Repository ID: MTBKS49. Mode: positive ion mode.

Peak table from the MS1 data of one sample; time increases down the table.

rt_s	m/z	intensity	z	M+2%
921	756.538	8.6e1	1	-
921	669.275	7.0e1	-	-
921	727.456	6.8e1	-	-
921	631.432	5.9e1	-	-
921	739.406	5.8e1	-	-
921	612.275	4.5e1	-	-
921	776.502	4.3e1	-	-
921	661.398	3.7e1	-	-
921	869.404	3.6e1	-	-
921	405.216	3.1e1	-	-
922	744.438	9.0e1	-	-
922	425.208	6.3e1	-	-
922	307.219	5.8e1	-	-
922	381.147	5.3e1	-	-
922	381.247	4.9e1	-	-
922	836.546	4.7e1	-	-
922	337.266	4.6e1	-	-
922	849.420	3.5e1	-	-
922	732.536	3.4e1	-	-
922	309.235	3.1e1	-	-
922	893.555	9.3e1	1	-
922	469.271	8.8e1	1	-
922	503.350	6.3e1	-	-
922	854.546	6.0e1	-	-
922	701.429	5.5e1	-	-
922	1001.616	5.0e1	-	-
922	842.417	4.2e1	-	-
922	702.448	3.8e1	-	-
922	113.013	3.2e1	-	-
922	663.359	3.2e1	-	-
923	794.501	1.2e2	-	-
923	749.400	1.2e2	1	-
923	709.368	1.0e2	-	-
923	739.416	6.1e1	-	-
923	760.413	5.2e1	-	-
923	597.408	4.9e1	-	-
923	694.419	4.4e1	-	-
923	899.402	4.2e1	-	-
923	102.074	3.4e1	-	-
923	655.390	3.3e1	-	-
